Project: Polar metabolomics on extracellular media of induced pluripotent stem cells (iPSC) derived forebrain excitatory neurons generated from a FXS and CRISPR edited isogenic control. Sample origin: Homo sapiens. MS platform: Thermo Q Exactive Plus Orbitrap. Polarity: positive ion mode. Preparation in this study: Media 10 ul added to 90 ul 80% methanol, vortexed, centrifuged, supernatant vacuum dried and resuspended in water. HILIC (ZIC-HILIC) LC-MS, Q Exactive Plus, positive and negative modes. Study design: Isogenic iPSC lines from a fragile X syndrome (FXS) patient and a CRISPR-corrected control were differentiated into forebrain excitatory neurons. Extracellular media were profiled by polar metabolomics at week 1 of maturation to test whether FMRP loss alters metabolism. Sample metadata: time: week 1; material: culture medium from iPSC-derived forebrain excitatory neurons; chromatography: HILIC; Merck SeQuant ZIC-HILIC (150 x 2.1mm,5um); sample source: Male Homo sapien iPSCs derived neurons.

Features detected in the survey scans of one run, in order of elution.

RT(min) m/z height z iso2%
9.50 176.139 2.3e4 - -
9.53 83.086 3.9e4 - -
9.53 268.104 3.6e4 - -
9.53 118.094 3.1e4 - -
9.55 171.088 9.5e4 - -
9.55 254.988 6.0e4 - -
9.55 273.144 4.8e4 - -
9.55 74.099 4.5e4 - -
9.55 388.066 2.7e4 - -
9.58 331.147 1.8e5 1 -
9.58 152.082 7.8e4 - -
9.58 110.068 6.4e4 - -
9.58 428.021 6.1e4 - -
9.58 246.134 3.7e4 - -
9.58 132.077 3.3e4 - -
9.58 113.060 2.5e4 - -
9.58 186.196 2.4e4 - -
9.60 120.066 4.1e5 - -
9.60 291.155 2.9e5 1 -
9.60 130.050 2.3e5 - -
9.60 97.040 1.2e5 - -
9.60 198.087 9.7e4 - -
9.60 643.063 6.8e4 - -
9.60 158.084 5.8e4 - -
9.60 232.997 5.2e4 - -
9.60 315.050 5.0e4 - -
9.60 164.082 4.8e4 - -
9.60 97.029 4.5e4 - -
9.60 140.002 4.2e4 - -
9.60 212.084 4.1e4 - -
9.60 466.994 4.1e4 - -
9.60 194.137 3.2e4 - -
9.60 204.124 2.1e4 - -
9.62 93.045 3.6e5 - -
9.62 126.091 7.7e4 - -
9.62 127.050 7.2e4 - -
9.62 643.052 4.7e4 - -
9.62 217.154 3.9e4 - -
9.62 169.072 3.8e4 - -
9.62 366.108 3.2e4 - -
9.62 176.082 3.2e4 - -
9.62 199.108 3.1e4 - -
9.62 184.097 2.4e4 - -
9.65 433.044 3.5e5 1 15
9.65 455.038 2.4e5 - -
9.65 332.108 8.8e4 - -
9.65 217.032 6.3e4 - -
9.65 100.051 4.0e4 - -
9.65 82.066 4.0e4 - -
9.65 280.162 3.2e4 - -
9.65 373.022 2.9e4 - -
9.65 228.123 2.7e4 - -
9.67 198.025 1.2e5 - -
9.67 148.087 1.0e5 - -
9.67 319.133 8.5e4 - -
9.67 110.075 7.2e4 - -
9.67 295.150 5.6e4 - -
9.67 261.121 5.6e4 - -
9.67 170.117 4.4e4 - -
9.67 181.028 4.4e4 - -
9.67 859.075 4.1e4 - -
9.67 156.090 3.8e4 - -
9.67 234.087 3.6e4 - -
9.67 238.144 3.5e4 - -
9.67 140.986 3.5e4 - -
9.67 135.077 3.4e4 - -
9.67 171.076 3.1e4 - -
9.67 141.983 3.0e4 - -
9.67 101.116 3.0e4 - -
9.67 178.097 3.0e4 - -
9.67 164.107 2.8e4 - -
9.70 411.062 4.2e5 1 16
9.70 427.039 4.1e5 1 -
9.70 449.021 2.2e5 1 -
9.70 190.097 2.0e5 - -
9.70 166.097 1.1e5 - -
9.70 351.041 1.1e5 - -
9.70 214.002 6.7e4 - -
9.70 183.149 4.9e4 - -
9.70 192.077 4.5e4 - -
9.70 208.108 4.2e4 - -
9.70 135.092 3.9e4 - -
9.70 881.068 3.8e4 - -
9.70 406.039 3.1e4 - -
9.70 192.102 3.1e4 - -
9.70 118.123 2.8e4 - -
9.70 108.081 2.7e4 - -
9.72 156.071 2.1e5 - -
9.72 96.045 1.6e5 - -
9.72 649.068 1.3e5 1 -
9.72 118.082 1.0e5 - -
9.72 671.062 7.5e4 - -
9.72 218.125 7.2e4 - -
9.72 865.092 5.5e4 - -
9.72 627.086 5.4e4 - -
9.72 258.046 4.6e4 - -
9.72 221.003 4.5e4 - -
9.72 456.042 4.0e4 - -
9.72 206.093 4.0e4 - -
9.72 180.138 3.9e4 - -
9.72 160.097 3.9e4 - -
9.72 132.056 3.4e4 - -
9.72 232.140 2.4e4 - -
9.75 81.045 2.7e5 - -
9.75 70.066 2.3e5 - -
9.75 110.076 6.1e4 - -
9.75 109.040 3.7e4 - -
9.75 107.049 2.7e4 - -
9.75 168.149 2.5e4 - -
9.77 75.100 3.4e5 - -
9.77 665.046 9.0e4 - -
9.77 282.082 7.7e4 - -
9.77 280.040 5.0e4 - -
9.77 188.082 4.4e4 - -
9.77 155.045 4.3e4 - -
9.77 179.030 4.1e4 - -
9.77 152.107 3.5e4 - -
9.77 130.098 3.2e4 - -
9.77 124.112 3.2e4 - -
9.77 163.075 2.9e4 - -
9.77 179.093 2.7e4 - -
9.77 183.113 2.6e4 - -
9.77 185.128 2.5e4 - -
9.77 659.029 2.3e4 - -
9.77 119.093 2.3e4 - -
9.79 156.071 1.4e5 - -
9.79 274.023 8.3e4 - -
9.79 154.050 5.2e4 - -
9.79 112.040 5.1e4 - -
9.79 450.101 4.8e4 - -
9.79 217.019 4.6e4 - -
9.79 150.091 4.2e4 - -
9.79 143.118 3.7e4 - -
9.79 283.165 2.4e4 - -
9.82 165.051 7.9e4 - -
9.82 174.149 3.8e4 - -
9.82 124.059 3.3e4 - -
9.84 124.041 1.4e5 - -
9.84 111.044 3.6e4 - -
9.84 397.082 3.4e4 - -
9.84 84.056 3.4e4 - -
9.84 124.024 3.2e4 - -
9.84 150.027 3.0e4 - -
9.87 239.001 3.6e4 - -
9.87 173.129 3.1e4 - -
9.89 178.059 4.5e5 - -
9.89 122.060 5.5e4 - -
9.89 244.066 4.9e4 - -
9.89 583.276 3.2e4 - -
9.89 326.280 3.1e4 - -
9.89 146.060 2.8e4 - -
9.92 105.104 1.6e5 - -
9.92 405.199 5.0e4 - -
9.92 260.983 4.3e4 - -
9.92 254.175 3.3e4 - -
9.92 108.081 3.0e4 - -
9.92 134.081 2.5e4 - -
9.94 97.076 2.1e5 - -
9.94 104.117 1.7e5 - -
9.94 149.060 4.2e4 - -
9.94 169.142 4.2e4 - -
9.94 182.024 3.8e4 - -
9.94 235.984 3.3e4 - -
9.96 445.164 6.2e4 - -
9.96 74.099 5.7e4 - -
9.96 243.032 4.0e4 - -
9.96 159.100 2.6e4 - -
9.99 200.041 1.1e5 - -
9.99 115.095 5.2e4 - -
9.99 112.095 5.2e4 - -
9.99 131.082 2.7e4 - -
10.01 104.102 2.5e5 - -
10.01 104.075 1.0e5 - -
10.01 258.031 4.2e4 - -
10.01 115.050 3.7e4 - -
10.01 275.091 3.1e4 - -
10.04 104.117 2.2e5 - -
10.04 104.095 1.7e5 - -
10.04 162.929 9.5e4 - -
10.04 203.956 4.8e4 - -
10.04 291.068 3.0e4 - -
10.06 104.097 2.4e5 - -
10.06 104.098 1.6e5 - -
10.06 104.141 1.5e5 - -
10.06 104.101 1.5e5 - -
10.06 136.950 1.3e5 - -
10.06 195.974 1.0e5 - -
10.06 218.039 6.7e4 - -
10.08 213.123 4.2e4 - -
10.08 219.073 4.1e4 - -
10.08 184.133 2.8e4 - -
10.11 279.101 3.0e4 - -
10.13 105.066 5.3e4 - -
10.13 186.112 4.4e4 - -
10.13 95.086 3.4e4 - -
10.13 287.017 3.2e4 - -
10.13 74.103 2.5e4 - -
10.16 104.112 3.5e5 - -
10.16 265.139 8.9e4 - -
10.16 104.093 6.4e4 - -
10.16 221.074 5.2e4 - -
10.16 175.119 4.5e4 - -
10.16 168.077 3.6e4 - -
10.16 82.066 3.5e4 - -
10.16 211.952 3.4e4 - -
10.18 221.186 2.2e5 - -
10.18 104.114 1.5e5 - -
10.18 331.147 1.2e5 - -
10.18 291.155 1.2e5 - -
10.18 104.120 1.0e5 - -
10.18 359.153 5.2e4 - -
10.18 142.052 5.1e4 - -
10.18 171.109 4.6e4 - -
10.18 149.082 4.5e4 - -
10.18 112.112 4.1e4 - -
10.18 216.066 4.0e4 - -
10.20 309.165 4.2e5 1 -
10.20 122.006 1.4e5 - -
10.20 104.123 6.8e4 - -
10.20 156.981 5.8e4 - -
10.20 120.056 5.5e4 - -
10.20 89.108 5.4e4 - -
10.20 170.117 4.1e4 - -
10.20 103.087 3.7e4 - -
10.20 236.897 3.6e4 - -
10.23 197.008 1.0e5 - -
10.23 265.125 8.2e4 - -
10.23 205.118 6.3e4 - -
10.23 226.936 6.1e4 - -
10.23 252.144 5.1e4 - -
10.23 258.031 4.6e4 - -
10.23 150.077 2.7e4 - -
10.25 163.098 1.1e5 - -
10.25 130.098 7.2e4 - -
10.25 351.150 5.0e4 - -
10.25 106.053 4.9e4 - -
10.25 150.128 3.1e4 - -
10.28 83.061 3.7e5 - -
10.28 123.068 6.0e4 - -
10.28 149.071 4.0e4 - -
10.28 268.893 3.5e4 - -
10.28 183.029 2.5e4 - -
10.30 139.098 2.2e5 - -
10.30 261.946 3.9e4 - -
10.30 128.144 3.8e4 - -
10.30 101.116 3.8e4 - -
10.30 268.104 3.5e4 - -
10.30 198.007 3.0e4 - -
10.30 167.090 2.4e4 - -
10.30 122.059 2.1e4 - -
10.33 266.109 1.5e5 - -
10.33 427.095 1.4e5 - -
10.33 120.102 1.1e5 - -
10.33 171.959 5.8e4 - -
10.33 202.108 3.3e4 - -
10.33 167.093 2.9e4 - -
10.35 476.200 5.4e4 - -
10.35 179.154 4.6e4 - -
10.35 166.098 3.6e4 - -
10.35 232.040 2.5e4 - -
10.35 84.056 2.5e4 - -
10.37 123.055 4.2e5 - -
10.37 81.045 3.2e5 - -
10.37 449.077 5.0e4 - -
10.37 155.093 4.0e4 - -
10.37 200.165 3.0e4 - -
10.37 107.071 2.6e4 - -
10.37 238.180 2.4e4 - -
10.40 215.158 3.8e4 - -
10.40 126.103 3.5e4 - -
10.40 122.067 3.4e4 - -
10.40 257.149 2.9e4 - -
10.40 221.023 2.9e4 - -
10.40 135.077 2.8e4 - -
10.40 280.162 2.8e4 - -
10.40 234.149 2.7e4 - -
10.40 126.037 2.5e4 - -
10.40 133.097 2.2e4 - -
10.40 185.128 2.1e4 - -
10.40 167.107 1.7e4 - -
10.42 251.989 5.2e4 - -
10.42 464.129 5.0e4 - -
10.42 219.989 4.6e4 - -
10.42 274.057 3.9e4 - -
10.42 168.946 3.8e4 - -
10.42 283.165 3.0e4 - -
10.45 141.051 2.5e5 - -
10.45 120.972 1.1e5 - -
10.45 295.094 1.0e5 - -
10.45 212.033 3.6e4 - -
10.45 199.041 2.0e4 - -
10.47 442.147 2.4e5 1 -
10.47 140.021 4.5e4 - -
10.47 148.087 3.3e4 - -
10.47 165.102 3.1e4 - -
10.47 180.138 2.9e4 - -
10.47 291.069 2.7e4 - -
10.47 131.082 2.7e4 - -
10.50 212.986 3.2e4 - -
10.50 137.107 2.9e4 - -
10.50 195.113 2.6e4 - -
10.52 201.984 3.5e4 - -
10.52 132.056 3.1e4 - -
10.52 199.185 2.3e4 - -
10.54 118.082 9.7e4 - -
10.54 144.927 7.2e4 - -
10.54 207.107 4.6e4 - -
10.54 212.085 4.2e4 - -
10.54 160.097 2.9e4 - -
10.54 113.035 2.8e4 - -
10.54 290.034 2.5e4 - -
10.54 122.060 2.5e4 - -
10.54 182.081 2.1e4 - -
10.57 220.920 6.3e4 - -
10.57 104.037 2.7e4 - -
10.59 83.061 3.1e5 - -
10.59 202.922 1.4e5 - -
10.59 118.082 8.0e4 - -
10.59 154.948 2.4e4 - -
10.59 188.942 2.2e4 - -
10.62 96.958 8.8e4 - -
10.62 181.031 7.6e4 - -
10.62 323.145 7.5e4 - -
10.62 164.930 4.7e4 - -
10.62 203.007 3.3e4 - -
10.62 118.074 3.1e4 - -
10.62 159.100 2.8e4 - -
10.62 105.114 2.8e4 - -
10.62 236.073 2.5e4 - -
10.62 88.079 2.3e4 - -
10.62 179.997 1.7e4 - -
10.64 122.007 1.4e5 - -
10.64 234.918 4.8e4 - -
10.64 220.040 3.9e4 - -
10.64 142.948 3.8e4 - -
10.64 121.076 3.7e4 - -
10.64 100.025 3.2e4 - -
10.64 218.984 3.1e4 - -
10.64 197.129 3.0e4 - -
10.64 168.113 2.4e4 - -
10.64 283.165 2.4e4 - -
10.64 128.144 2.3e4 - -
10.64 147.055 2.1e4 - -
10.64 198.088 1.9e4 - -
10.67 137.984 1.2e5 - -
10.67 118.092 7.2e4 - -
10.67 234.149 2.6e4 - -
10.67 150.128 2.1e4 - -
10.69 192.102 3.1e4 - -
10.69 165.071 2.9e4 - -
10.69 108.081 2.9e4 - -
10.69 217.950 2.5e4 - -
10.69 241.180 2.4e4 - -
10.69 200.201 2.0e4 - -
10.71 203.150 2.2e5 1 -
10.71 186.944 1.7e5 1 -
10.71 134.118 1.1e5 - -
10.71 155.982 8.0e4 - -
10.71 260.912 4.9e4 - -
10.71 173.129 3.6e4 - -
10.71 300.970 3.1e4 - -
10.71 216.066 3.0e4 - -
10.71 417.376 3.0e4 - -
10.71 124.112 2.5e4 - -
10.71 175.119 1.8e4 - -
10.74 257.005 3.7e4 - -
10.74 199.042 2.6e4 - -
10.74 156.150 2.6e4 - -
10.74 278.987 2.5e4 - -
10.74 278.248 2.2e4 - -
10.76 141.051 2.3e5 - -
10.76 169.097 3.3e4 - -
10.76 232.169 2.3e4 - -
10.81 118.083 7.9e4 - -
10.81 208.170 3.4e4 - -
10.84 222.911 4.2e4 - -
10.84 116.002 2.7e4 - -
10.84 238.144 1.9e4 - -
10.84 119.093 1.7e4 - -
10.86 224.979 1.5e5 - -
10.86 223.945 9.4e4 - -
10.86 239.923 4.9e4 - -
10.86 204.913 4.9e4 - -
10.86 156.083 3.2e4 - -
10.86 238.180 2.5e4 - -
10.86 370.233 1.8e4 - -
10.88 240.956 1.1e5 - -
10.88 303.902 5.0e4 - -
10.88 104.111 3.6e4 - -
10.88 187.108 2.8e4 - -
10.88 105.070 2.8e4 - -
10.88 118.045 1.9e4 - -
10.91 260.001 1.2e5 - -
10.91 244.023 1.2e5 - -
10.91 183.965 8.2e4 - -
10.91 165.139 5.1e4 - -
10.91 322.946 4.8e4 - -
10.91 299.930 3.5e4 - -
10.91 354.026 3.4e4 - -
10.91 376.820 3.3e4 - -
